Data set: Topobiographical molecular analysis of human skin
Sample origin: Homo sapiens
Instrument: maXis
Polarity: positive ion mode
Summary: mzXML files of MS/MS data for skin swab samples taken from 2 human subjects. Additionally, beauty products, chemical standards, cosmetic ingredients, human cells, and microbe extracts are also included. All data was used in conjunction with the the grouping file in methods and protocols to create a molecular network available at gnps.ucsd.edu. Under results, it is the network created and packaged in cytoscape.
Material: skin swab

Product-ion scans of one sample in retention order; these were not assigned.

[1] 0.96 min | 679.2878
mz,intensity
106.0407,8
118.0629,6
164.0753,6
172.0945,6
207.0643,6
236.0624,6
275.1140,7
282.0400,6
320.9465,6
334.1329,7
336.1365,7
337.1052,54
338.1093,19
339.0948,6
340.1046,6
365.1343,100
366.1379,28
367.1435,8
378.9482,6
396.1545,6
420.7163,7
660.0803,6

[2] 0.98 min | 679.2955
mz,intensity
188.0721,7
205.0940,7
206.1069,6
238.0062,5
244.1684,7
254.1168,6
261.1122,6
268.9095,6
283.1296,5
313.2033,6
337.1039,58
338.1084,27
339.1033,13
365.1355,100
366.1388,35
369.1088,4
372.1088,5
403.0186,6
421.1079,6
459.0271,6
574.0801,6

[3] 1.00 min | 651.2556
mz,intensity
163.0710,8
188.0409,12
189.0702,7
205.0965,7
238.9429,8
288.0558,7
302.0616,7
309.1175,7
310.1356,8
331.0343,7
337.1031,100
338.1077,23
339.1206,8
365.1302,8
424.0880,8
443.2373,7
444.1713,7
445.1273,7
447.1374,10
468.2107,8
489.6795,9
615.7926,7

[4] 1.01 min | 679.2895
mz,intensity
105.0316,6
236.1236,6
261.0031,6
315.1243,6
334.1601,7
337.1037,61
338.1063,7
338.9824,6
351.2379,7
365.1361,100
366.1359,34
367.1427,12
372.1551,6
383.0973,7
425.3787,7
446.1766,7
471.0632,7
477.1721,7
539.5337,7
550.6471,7
578.7062,7
589.1854,6

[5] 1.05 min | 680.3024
mz,intensity
110.0731,5
159.0888,5
178.0586,5
205.0978,14
212.1423,6
223.0406,5
231.0215,6
232.0290,8
233.0811,5
281.0626,6
311.2150,6
337.0486,5
337.1039,45
338.1091,15
338.1921,5
365.1356,100
366.1401,14
367.1360,9
369.1093,7
493.1307,5
493.5591,5
677.8483,5

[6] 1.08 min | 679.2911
mz,intensity
206.0642,6
207.0730,7
261.0544,7
272.1604,6
302.1928,6
302.2170,7
306.9850,7
317.1747,8
327.1961,7
336.0964,7
337.1051,88
338.1093,9
365.1346,100
366.1370,36
367.1354,9
369.1147,6
396.1743,8
477.1372,8
480.2520,8
506.1482,9
546.1489,7
578.0939,7

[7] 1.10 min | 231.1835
mz,intensity
109.0677,5
111.0452,6
116.0722,23
118.0865,5
123.0755,5
124.0857,5
136.0837,5
156.0761,5
158.9644,7
183.1111,18
184.1173,7
185.1705,9
188.0681,6
209.0605,6
209.0893,7
210.9132,5
211.1048,6
215.1590,5
221.0790,7
229.0672,5
229.1189,39
229.1555,100

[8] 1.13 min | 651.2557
mz,intensity
146.0697,4
150.0593,4
167.0714,4
188.0721,10
205.0961,7
206.1013,4
261.0576,4
309.0090,4
309.1628,4
311.1413,4
313.1542,4
326.1684,4
334.1491,4
337.1053,100
337.1727,4
338.1066,26
339.1215,7
340.0999,4
528.1679,4
552.1925,4
647.9175,4
648.7782,4

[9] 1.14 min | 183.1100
mz,intensity
95.0531,31
96.9741,26
97.9685,100
109.0449,23
118.0630,23
119.0849,26
121.0611,23
121.0895,28
125.0607,47
127.0714,30
136.0777,32
139.9590,28
139.9849,48
141.9562,77
143.1241,25
152.0412,26
153.0591,24
153.0923,49
159.9711,68
162.0544,31
181.0480,28
181.0801,30

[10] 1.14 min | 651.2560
mz,intensity
205.0970,7
205.1291,7
224.1377,6
242.0263,6
311.1067,5
337.1041,100
337.2348,7
337.9143,6
338.1105,38
339.1115,12
347.0916,6
393.0659,7
433.9597,6
610.2886,6
612.6240,8
648.2922,6

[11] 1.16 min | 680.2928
mz,intensity
80.9035,5
91.0409,6
105.0346,4
110.0647,5
150.9789,4
163.0785,5
205.0920,9
243.0512,5
243.0928,5
261.0576,8
309.2118,5
336.9609,6
337.1042,53
338.1071,13
341.7336,4
356.0689,5
365.1346,100
366.1385,22
367.1407,4
369.1222,7
450.0953,6
469.1016,6

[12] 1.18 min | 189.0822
mz,intensity
91.0538,7
103.0582,2
115.0540,24
116.0594,8
117.0589,23
118.0645,20
118.9699,2
119.0667,6
128.0509,2
132.0799,3
141.0577,4
142.0667,10
143.0721,15
144.0801,27
145.0827,4
145.8702,2
146.0604,100
147.0625,16
148.0613,3
170.0590,14
171.0613,2
173.0556,2

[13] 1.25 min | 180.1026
mz,intensity
97.9697,26
119.0675,15
123.0415,22
126.1027,17
127.0064,17
128.9882,15
130.1107,15
130.9662,17
136.0512,15
141.0903,15
141.9577,39
143.1079,100
146.9650,16
153.0947,17
156.1333,17
159.9639,24
162.0771,15
163.1316,18
164.1518,16
165.0910,29
178.0532,17
178.0877,24

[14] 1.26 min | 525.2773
mz,intensity
105.0357,9
120.0785,9
143.1002,7
149.0598,7
193.0470,7
217.0736,8
224.1048,7
241.0250,7
261.1347,8
281.7229,7
295.0733,8
298.1004,7
313.1506,8
338.1194,8
364.1168,7
365.1364,100
366.1357,37
369.1041,7
392.7466,8
452.2026,7
479.9731,8
504.6775,7

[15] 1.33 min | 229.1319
mz,intensity
89.8986,5
114.0936,5
115.0470,5
116.0709,94
117.0760,11
118.0868,55
119.0958,5
120.0943,5
123.0866,5
145.9265,7
149.0582,7
155.0346,5
163.9393,10
167.0709,17
169.0744,5
175.1547,5
179.0007,6
183.1128,100
184.1176,9
185.1293,6
197.0117,5
211.1069,7

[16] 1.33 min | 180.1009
mz,intensity
97.9655,100
101.0656,54
111.0096,38
125.0956,42
137.0554,38
141.9573,82
143.1090,42
144.1121,64
160.0760,58
161.0359,44
165.0881,54
170.0582,40
171.0842,48
172.0607,46
178.0563,46
180.1048,86

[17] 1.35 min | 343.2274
mz,intensity
105.0343,44
106.0365,4
113.0722,5
135.0489,4
163.0751,100
164.0793,24
165.0819,4
182.0849,4
183.0991,77
184.0434,4
184.1026,7
185.1077,4
205.0779,5
215.0337,4
227.1004,6
229.1199,4
230.0916,4
231.1003,3
241.1116,4
243.2250,4
264.0702,4
328.0313,4

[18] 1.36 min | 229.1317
mz,intensity
105.0347,4
107.0854,3
114.0963,4
116.0708,83
117.0731,6
118.0859,50
132.1003,6
145.0478,4
145.9270,7
149.0582,8
150.0629,5
154.9975,4
155.1181,6
156.1134,3
158.9283,3
163.9393,6
167.0730,7
183.1126,100
184.1173,11
209.1315,4
211.1047,4
227.1684,5

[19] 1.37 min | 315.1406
mz,intensity
87.9020,3
105.0333,27
106.0370,4
108.0878,4
113.0764,4
149.0591,100
150.0656,12
200.9839,4
213.0904,4
215.0570,4
229.0370,4
229.1481,3
245.0703,3
249.0645,5
260.1461,3
260.1877,4
272.2556,4
281.1392,3
295.1110,4
313.1085,4

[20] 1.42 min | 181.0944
mz,intensity
97.9666,38
111.9670,44
113.9704,67
119.0459,44
123.0822,42
124.0481,51
125.1000,47
128.9928,42
150.0837,62
151.0768,51
155.0668,42
155.1040,53
157.0123,42
159.9729,49
162.0798,47
163.0481,44
165.0885,38
171.0814,100
172.0894,51
173.0454,56
177.9764,56

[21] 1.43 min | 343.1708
mz,intensity
81.1148,5
100.0627,5
105.0336,37
106.0379,6
110.0689,5
130.9672,5
136.0722,9
144.0438,5
153.1588,4
163.0752,100
164.0782,19
183.0440,4
183.0988,44
184.1003,8
215.0571,4
229.1155,5
245.1078,4
266.1454,5
267.1487,4
285.0871,5
315.1949,5
341.2580,4

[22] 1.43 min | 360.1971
mz,intensity
95.0454,4
105.0325,31
106.0356,11
144.9927,4
155.0718,5
163.0751,100
164.0782,10
181.0999,6
183.1032,4
188.0791,5
196.0228,5
197.0123,4
199.0628,5
200.0661,5
230.1128,5
243.1315,4
245.0642,4
245.1156,4
254.0378,5
300.2018,4
329.6502,5
357.2332,5

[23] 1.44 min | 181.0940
mz,intensity
93.0573,53
105.0337,51
113.9636,98
120.0786,44
123.0116,49
132.0526,65
132.0685,70
138.0951,51
141.0195,49
141.9644,40
142.0888,51
150.0568,60
151.0229,60
152.0975,47
153.9546,56
155.0717,44
159.0838,65
162.0746,53
165.0903,49
171.0815,42
179.0682,100
179.1055,47

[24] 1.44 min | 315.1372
mz,intensity
105.0339,34
117.0734,7
121.0414,6
124.8688,6
130.0177,7
149.0589,100
150.0630,19
163.0820,7
183.0063,6
187.0687,7
199.1390,6
229.1509,6
253.0467,7
268.1928,6
270.0978,6
271.0431,6
278.1102,9
291.0738,6
295.1975,7
296.9755,6
299.1863,6
313.1331,11

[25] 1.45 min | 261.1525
mz,intensity
102.0555,10
105.0051,7
111.0808,6
117.0755,8
130.0492,24
132.1012,100
156.0612,7
170.1149,6
173.0479,7
175.1467,7
191.0522,6
198.1114,24
199.1131,12
203.0639,8
215.1346,12
217.0795,6
217.1322,8
243.1312,15
243.7430,6
244.1189,39
245.0963,12
246.0580,8

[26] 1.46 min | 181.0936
mz,intensity
75.0214,52
89.9551,52
95.0453,45
97.9695,100
105.0327,55
111.0787,48
123.9682,45
125.0710,57
127.0018,48
135.0465,55
137.0596,52
139.0290,45
141.9594,40
143.0064,57
147.0373,55
150.0592,45
159.9710,62
164.0168,55
164.1110,50
168.0932,48
171.0783,38
179.0639,76

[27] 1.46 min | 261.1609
mz,intensity
113.9364,6
125.1021,7
130.0477,20
132.1020,100
133.1049,12
138.9868,7
142.0508,9
150.9203,9
152.1054,16
159.0919,8
161.9631,7
171.0865,7
181.0818,10
197.1277,8
198.1120,47
199.1165,14
204.1335,9
217.0736,14
225.1299,8
243.2279,7
244.1190,53
245.0875,17

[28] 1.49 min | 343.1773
mz,intensity
105.0344,28
106.0387,9
107.8853,6
140.9936,5
147.0422,5
159.0788,5
163.0753,100
164.0779,28
175.1126,4
181.0828,8
183.0992,23
194.0928,5
211.0577,5
216.1168,4
228.8867,5
256.1082,4
264.0895,4
267.0317,5
283.1532,5
303.1026,4
341.1470,5
341.1801,7

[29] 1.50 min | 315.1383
mz,intensity
105.0327,41
106.0374,15
120.0503,6
143.0718,6
148.9701,6
149.0604,100
150.0643,18
151.0645,9
162.0518,7
175.0521,6
186.0585,6
201.1193,6
201.1531,6
213.0121,6
223.0673,6
240.0137,9
240.1277,8
244.0691,6
261.1541,6
262.2284,6
266.1875,6
313.1367,6

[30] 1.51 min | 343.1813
mz,intensity
105.0335,41
106.0387,10
112.0511,4
123.0447,3
149.0672,4
156.0735,3
162.9922,3
163.0752,100
164.0800,15
165.0728,6
181.0025,3
181.0399,4
181.0839,10
183.0997,21
184.1008,3
215.0628,4
257.1115,4
261.9998,4
278.0605,4
293.1741,3
319.1609,3
341.1753,4

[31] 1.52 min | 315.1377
mz,intensity
102.0916,5
105.0340,30
106.0325,6
107.0484,6
111.1165,5
116.0708,6
149.0595,100
150.0610,10
163.9863,7
172.1519,7
179.1082,5
194.9580,6
214.0522,5
226.0319,5
253.0246,6
273.8820,7
278.1633,7
295.1008,6
295.1349,5
297.1104,5
313.1751,10
315.1419,10

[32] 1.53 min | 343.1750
mz,intensity
98.9756,6
105.0336,43
106.0350,16
141.0880,9
163.0750,100
164.0780,13
181.0831,6
183.0975,15
187.0334,5
193.1106,6
202.0028,5
209.0261,7
223.0583,6
223.0910,5
229.1515,9
256.0859,5
261.0930,7
299.0900,6
317.1995,6
323.1232,6
325.1816,5
330.1376,5

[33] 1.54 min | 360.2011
mz,intensity
105.0333,25
106.0378,9
125.0206,4
133.0621,4
140.0413,4
155.0717,4
163.0760,100
164.0792,24
167.0688,5
181.0720,5
198.1441,6
199.0581,4
202.1017,4
203.1036,4
221.1175,5
224.0602,6
228.1653,6
230.1130,4
233.1509,6
245.1044,4
267.2688,4
295.1178,6

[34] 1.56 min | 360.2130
mz,intensity
105.0338,48
106.0304,5
123.0446,5
133.9558,5
135.0234,4
140.0448,7
140.0719,5
159.0859,5
163.0748,100
164.0781,13
173.0845,5
199.0603,20
215.0686,5
241.0435,5
280.1231,5
317.1959,5
322.2694,5
340.1951,5
343.1531,18
351.6888,5
353.2118,6
358.1992,5

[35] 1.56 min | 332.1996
mz,intensity
92.0606,7
105.0333,48
124.0989,5
135.9700,5
149.0588,100
150.0641,22
165.0982,5
167.0662,7
176.0504,6
187.1149,5
190.1022,5
201.0869,6
202.0847,5
203.0979,6
217.1181,6
245.0858,5
257.2390,6
268.0820,6
295.1997,6
302.0648,6
302.1132,5
311.0921,6

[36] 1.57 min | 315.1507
mz,intensity
105.0337,40
106.0366,7
120.0828,7
143.1025,6
149.0596,100
150.0615,10
157.1011,7
177.1019,5
183.0976,6
187.0698,6
195.0648,4
198.1104,6
211.0286,7
215.1297,6
216.1429,6
229.1550,5
231.1754,6
256.1080,6
264.0796,5
273.2734,6
299.2548,7
313.1423,7

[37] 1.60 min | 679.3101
mz,intensity
163.0759,5
177.0650,5
220.0690,7
221.0819,5
276.0316,6
280.9724,6
311.1728,5
337.1027,49
338.1055,13
360.3740,7
361.6623,6
365.1352,100
365.3547,5
366.1370,20
367.1437,9
402.1888,6
417.0781,6
470.0881,5
554.7183,6
622.3672,6
630.9583,6
670.6250,7

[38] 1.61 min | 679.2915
mz,intensity
166.2090,12
261.1508,7
323.9207,8
337.1050,83
338.1048,8
365.1350,100
366.1391,48
367.2195,9
380.1065,9
383.1051,7
407.0725,7
421.0510,10
425.2598,14
434.1958,10
448.1991,9
493.1042,8
498.2126,9
611.5269,7
620.1174,9
624.7656,12
659.5442,9
660.2286,7

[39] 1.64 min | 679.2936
mz,intensity
151.0376,5
153.0628,4
218.1384,4
242.0201,4
261.9934,4
281.0792,5
289.6914,4
326.0535,4
337.1046,44
338.1078,10
339.1129,5
365.1341,100
366.1406,22
416.0150,4
423.2816,4
450.0953,4
467.0711,4
534.1526,4
549.1410,4
565.1920,5
591.0788,5
601.5227,5

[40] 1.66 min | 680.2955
mz,intensity
163.0734,4
235.9982,5
255.0083,4
259.0056,4
295.1246,4
337.1045,38
338.1171,13
339.1145,5
349.1132,5
365.1361,100
366.1347,20
367.1473,5
408.0840,5
456.0883,4
509.3023,5
536.1028,6
548.7542,5
552.6644,5
559.5335,5
595.1802,5
608.6194,6
661.1995,4

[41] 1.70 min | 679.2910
mz,intensity
111.0745,6
120.0829,6
135.0442,6
187.0170,5
207.0929,6
301.1635,6
317.1215,5
321.9375,5
325.9815,6
337.1045,54
338.1084,18
339.1104,6
365.1364,100
366.1363,13
367.1435,5
466.5640,7
482.8000,5
486.8804,6
496.1375,5
514.1058,6
535.1777,6
594.0941,6

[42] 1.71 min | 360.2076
mz,intensity
91.0522,6
105.0330,25
110.0730,5
163.0746,100
164.0819,16
165.0828,6
199.0996,5
205.0407,6
227.1717,5
231.0969,6
243.1286,6
244.0814,7
250.2520,6
261.1925,5
270.0945,6
272.8201,6
295.0630,6
306.1877,6
315.1029,6
341.1860,6
343.1544,10
358.1955,7

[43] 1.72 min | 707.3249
mz,intensity
97.0269,9
137.0642,8
211.0171,9
227.0732,9
239.8933,10
275.8828,10
280.9323,9
291.9461,9
365.1354,100
366.1411,35
379.4397,11
409.0564,8
428.0152,9
453.2262,9
511.6650,8
592.2391,9
621.1572,9
625.5108,8
640.5436,9
649.1373,9
662.1863,9
705.2719,10

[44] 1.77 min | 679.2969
mz,intensity
118.9460,8
129.1095,7
152.0557,7
197.0456,6
230.0823,6
257.0348,6
281.9497,6
297.1021,7
314.9898,7
337.1050,60
338.1121,16
339.1161,8
342.1230,7
349.0164,7
365.1364,100
366.1375,40
473.1148,7
526.1086,6
586.1385,9
628.3137,6
647.2642,7
675.7819,8

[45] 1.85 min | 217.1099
mz,intensity
102.0453,7
104.0557,6
105.0342,7
113.0192,6
120.0815,7
128.0479,7
129.0242,6
130.0660,7
131.0513,7
136.0720,6
137.1294,6
143.0688,12
144.0809,100
145.0844,13
155.0702,7
159.0902,10
167.1072,6
171.0110,7
171.0292,6
176.9299,6
185.1156,6
197.0930,7

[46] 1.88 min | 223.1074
mz,intensity
105.0315,100
109.0988,65
110.0667,74
141.9596,68
149.0209,82
149.0962,62
162.0719,74
168.0776,79
177.1125,62
179.0042,65
180.1286,74
181.0371,74
185.0994,62
186.0935,65
191.0793,71
198.0152,62
198.1132,62
205.0895,68
207.0385,62
211.0286,65
211.0575,68
221.0670,65

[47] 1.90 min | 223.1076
mz,intensity
99.0785,33
105.0336,32
107.0833,33
130.0653,29
141.9579,86
161.1090,56
162.0922,35
165.0599,44
172.1075,35
177.1602,38
178.9910,44
180.9462,32
184.1242,36
189.1248,36
194.0954,39
197.1333,38
205.0845,100
206.0613,35
207.0973,86
207.1310,61
215.0190,30
219.0202,36

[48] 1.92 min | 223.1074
mz,intensity
105.0723,90
123.0799,93
125.0354,72
127.0780,66
129.0988,76
132.0959,76
137.0619,72
141.9537,83
142.9979,76
145.0596,76
159.0937,79
162.0340,93
169.1104,100
171.0578,76
174.1088,76
176.0715,90
177.0596,66
177.0914,66
182.9847,66
207.0328,72
207.0986,76
219.0202,76

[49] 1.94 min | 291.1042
mz,intensity
102.0548,6
119.0491,9
120.0799,10
123.0445,73
124.0479,9
127.0368,6
139.0387,100
140.0422,14
147.0424,17
148.0492,9
165.0546,28
166.0594,10
169.0494,17
180.0726,9
181.0493,9
207.0648,21
208.0644,6
213.1309,7
240.0515,12
249.0713,8
267.1679,6
273.0752,9

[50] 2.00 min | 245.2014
mz,intensity
103.0965,43
113.0614,41
119.0826,43
130.0494,47
132.1025,100
137.0642,43
140.1118,51
164.1033,45
181.0826,55
183.0357,45
183.0895,43
186.1206,47
187.0988,98
195.9808,49
199.0462,47
199.1752,84
200.1136,43
202.1333,43
211.0979,43
213.0379,45
216.0405,43
227.1331,47

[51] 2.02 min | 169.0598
mz,intensity
95.0472,8
97.0295,8
99.0429,7
108.8436,7
109.0263,14
110.0709,14
111.0087,27
111.0431,9
116.0258,8
125.0609,22
126.0305,30
129.0401,14
137.0200,7
138.0437,8
141.0554,100
141.9679,8
142.0575,8
149.0986,8
155.0370,10
157.0563,9
167.1034,11
167.1433,8

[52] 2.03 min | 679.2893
mz,intensity
139.0524,9
151.0986,9
155.0494,9
184.1026,8
188.1007,9
223.0078,9
224.1107,9
236.0776,9
242.1344,10
328.1642,9
330.1302,9
337.1031,82
338.1018,13
347.1654,9
365.1359,100
366.1385,20
367.1433,12
367.8826,9
449.1001,11
668.7931,9
673.0730,9
677.2941,10

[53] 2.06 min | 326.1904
mz,intensity
95.0841,17
111.0745,18
132.1028,17
153.0652,20
156.0737,19
167.9026,22
171.0943,19
175.9714,17
195.1190,20
210.1228,20
212.0931,19
219.1910,18
222.8149,25
223.0999,18
224.1079,21
229.1515,30
253.1492,19
265.1019,17
280.1643,100
285.2866,34
291.0908,18
315.2372,20

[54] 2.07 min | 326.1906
mz,intensity
93.0457,16
110.0735,19
120.0785,14
134.0777,14
143.0788,14
163.0860,15
168.0993,32
214.1626,19
215.1443,17
238.1400,15
244.1279,15
245.8895,15
251.0934,15
253.1668,18
265.1514,34
267.2719,18
280.1658,100
281.1693,29
282.1794,27
285.2790,39
295.1859,16
308.1740,20

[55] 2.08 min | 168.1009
mz,intensity
96.9954,4
103.0420,4
111.0070,9
112.0460,8
117.0906,17
122.0321,3
123.0426,5
124.0147,3
125.0571,10
125.9843,6
129.0205,5
131.1084,13
141.0548,12
147.0337,5
149.0525,3
149.1173,100
150.1203,16
151.0385,3
151.0743,6
151.1231,4
162.0087,3
166.0858,3

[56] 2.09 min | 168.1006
mz,intensity
109.0658,6
111.0088,6
112.0111,4
112.0460,7
112.9896,4
117.0002,3
117.0927,19
121.0526,5
125.9859,3
126.0337,3
129.0214,3
131.1059,12
132.0570,4
132.1073,5
134.0616,4
140.0742,3
141.0566,6
143.1026,5
148.0752,4
149.1175,100
150.1215,7
161.0837,3

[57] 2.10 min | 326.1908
mz,intensity
110.0716,19
119.0653,16
120.0806,20
129.1158,15
138.1254,15
158.0871,16
168.0893,27
181.0444,16
211.0691,15
227.8649,17
239.1025,17
244.1435,15
251.0926,15
252.0764,16
253.1161,17
264.1798,15
280.1640,100
281.1642,23
282.1928,15
285.2770,19
303.1162,17
309.6768,16

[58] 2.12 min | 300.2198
mz,intensity
122.0346,14
123.0137,6
127.0349,6
133.0851,34
137.0595,100
153.0688,7
155.1261,6
157.1161,6
161.1288,6
169.0581,6
170.0517,7
177.1141,6
194.0954,6
195.1173,8
221.1329,8
221.2445,6
225.1120,7
228.1322,6
238.7553,7
254.1482,6
273.1092,8
283.1750,77

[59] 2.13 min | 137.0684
mz,intensity
94.0303,30
95.0511,22
107.0546,29
109.0615,27
112.0448,63
115.0054,25
121.0512,80
122.0361,100
123.0399,35
124.0458,30
127.0534,24
130.0517,26

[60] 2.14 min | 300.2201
mz,intensity
89.9759,7
94.0400,11
95.0511,5
103.0784,6
106.0243,6
120.0415,5
122.0368,25
132.0754,6
133.0920,8
137.0589,100
150.1240,6
153.0682,8
169.0639,7
192.1198,5
197.1769,6
207.1130,6
239.0104,5
241.0833,9
254.1391,7
273.1115,17
281.1391,6
283.1747,9

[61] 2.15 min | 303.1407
mz,intensity
94.0424,15
103.0583,5
122.0367,15
136.9247,3
137.0294,3
137.0598,100
138.0624,13
139.0647,3
143.1193,3
149.0594,4
152.0602,5
169.0640,5
191.1180,3
195.1496,3
200.0829,3
233.0902,3
241.0863,6
267.1389,3
267.1818,3
268.0822,3
273.1105,5
301.1487,6

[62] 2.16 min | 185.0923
mz,intensity
95.0116,5
96.0170,4
99.0457,2
110.0351,7
111.0446,9
114.9540,2
123.0115,3
123.0850,3
124.0524,2
125.0599,26
127.0382,4
127.0826,3
139.0376,9
139.1157,3
140.0742,2
141.0918,8
148.0589,2
153.0547,100
154.0622,76
155.0674,11
165.0925,3
170.0579,8

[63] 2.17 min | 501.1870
mz,intensity
98.9934,36
114.1020,34
115.0384,30
125.0577,32
133.0300,34
146.1009,30
153.0547,100
157.0265,33
217.0531,36
283.0838,32
283.7389,33
296.2392,33
317.1499,34
333.1684,44
339.6672,32
352.2260,33
361.6624,32
423.1015,33
428.8921,36
430.1324,34
462.2364,38
476.6855,33
